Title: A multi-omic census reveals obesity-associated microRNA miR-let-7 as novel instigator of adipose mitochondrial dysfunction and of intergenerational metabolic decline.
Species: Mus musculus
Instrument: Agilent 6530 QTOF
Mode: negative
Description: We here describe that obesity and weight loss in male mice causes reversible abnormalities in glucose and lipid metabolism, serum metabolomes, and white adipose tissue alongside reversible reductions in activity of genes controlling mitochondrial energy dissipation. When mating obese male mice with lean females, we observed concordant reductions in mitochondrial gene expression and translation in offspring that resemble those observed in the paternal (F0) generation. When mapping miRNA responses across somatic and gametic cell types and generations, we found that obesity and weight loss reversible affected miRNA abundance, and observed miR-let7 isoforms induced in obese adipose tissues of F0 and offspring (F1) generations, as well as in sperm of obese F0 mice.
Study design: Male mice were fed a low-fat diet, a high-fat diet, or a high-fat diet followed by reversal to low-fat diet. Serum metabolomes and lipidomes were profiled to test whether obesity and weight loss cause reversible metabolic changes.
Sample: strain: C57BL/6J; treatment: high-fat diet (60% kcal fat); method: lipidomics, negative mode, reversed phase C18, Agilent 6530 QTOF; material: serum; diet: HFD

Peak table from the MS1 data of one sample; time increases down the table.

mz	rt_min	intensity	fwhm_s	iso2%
709.022	3.13	1.3e3	7	-
619.391	3.13	1.2e3	7	-
835.524	3.13	1.2e3	5	-
291.012	3.14	1.8e3	27	-
233.034	3.14	1.8e3	5	-
225.013	3.14	1.5e3	5	-
373.014	3.14	1.5e3	21	-
441.258	3.14	1.4e3	4	-
456.996	3.14	1.2e3	6	-
520.912	3.14	1.1e3	10	-
633.035	3.14	1.1e3	9	-
493.258	3.16	2.0e3	5	-
422.144	3.16	1.5e3	3	-
239.098	3.17	2.1e3	8	-
849.254	3.17	1.7e3	8	-
319.235	3.17	1.2e3	13	-
221.005	3.17	1.1e3	8	-
723.469	3.17	1.5e3	7	-
1000.509	3.17	1.3e3	6	-
633.485	3.18	2.2e3	4	-
559.471	3.18	2.2e3	7	-
253.036	3.18	1.8e3	39	-
715.481	3.18	1.6e3	5	-
321.005	3.18	1.1e3	17	-
431.241	3.19	2.7e3	7	-
623.377	3.19	2.3e3	4	-
171.100	3.19	1.5e3	9	-
375.184	3.19	1.4e3	4	-
500.230	3.19	1.2e3	7	-
423.271	3.20	3.3e3	7	-
1129.711	3.20	2.8e3	4	33
581.230	3.20	2.3e3	7	-
965.709	3.20	2.2e3	4	-
306.031	3.20	2.1e3	109	-
503.217	3.20	1.9e3	5	-
641.470	3.20	1.9e3	5	-
529.274	3.20	1.9e3	5	-
417.318	3.20	1.8e3	2	-
995.501	3.20	1.5e3	5	-
727.494	3.20	1.3e3	3	-
847.474	3.20	1.2e3	2	-
377.095	3.20	1.1e3	11	-
377.240	3.21	3.2e3	5	-
913.499	3.21	3.2e3	5	25
1202.250	3.21	2.9e3	5	-
1047.711	3.21	2.8e3	4	30
543.236	3.21	2.6e3	5	28
1135.732	3.21	2.2e3	4	-
448.240	3.21	2.0e3	5	-
341.206	3.21	1.9e3	5	-
989.488	3.21	1.8e3	6	-
454.122	3.21	1.7e3	34	-
670.486	3.21	1.4e3	5	-
585.217	3.21	1.3e3	4	-
1211.716	3.21	1.3e3	3	-
803.469	3.21	1.1e3	4	-
1217.729	3.21	1.1e3	4	-
475.268	3.21	2.8e3	4	-
683.463	3.21	2.2e3	4	-
513.247	3.21	2.0e3	8	-
692.268	3.21	1.5e3	7	-
601.462	3.21	1.4e3	5	-
610.266	3.22	3.2e3	7	-
505.272	3.22	2.3e3	6	-
557.273	3.22	1.8e3	6	-
686.253	3.22	1.6e3	8	-
765.469	3.22	1.6e3	3	-
595.249	3.22	1.4e3	8	-
195.088	3.22	1.3e3	7	-
345.265	3.22	1.1e3	6	-
721.461	3.22	1.1e3	5	-
691.265	3.24	3.4e3	8	-
647.418	3.24	1.7e3	9	-
375.180	3.24	1.5e3	5	-
321.001	3.24	1.2e3	6	-
767.251	3.25	2.2e3	8	-
773.267	3.25	1.8e3	7	-
597.387	3.25	1.7e3	6	-
461.363	3.25	1.4e3	4	-
291.201	3.26	1.6e3	5	-
283.037	3.26	1.5e3	5	-
223.145	3.26	1.3e3	7	-
325.188	3.26	1.1e3	21	-
619.417	3.26	1.1e3	8	-
171.101	3.26	1.3e3	3	-
715.469	3.27	1.3e3	5	-
446.206	3.28	3.0e3	8	-
634.473	3.28	1.8e3	6	-
977.512	3.30	1.9e3	5	-
544.388	3.31	2.0e3	5	-
197.053	3.31	1.8e3	17	-
146.976	3.31	1.2e3	10	-
976.508	3.32	3.2e3	7	-
545.391	3.32	1.2e3	4	-
495.370	3.33	2.3e3	5	-
219.007	3.33	1.1e3	6	-
305.243	3.34	2.7e3	2	-
457.000	3.34	1.5e3	37	-
607.423	3.35	2.4e3	6	-
731.474	3.35	1.7e3	5	-
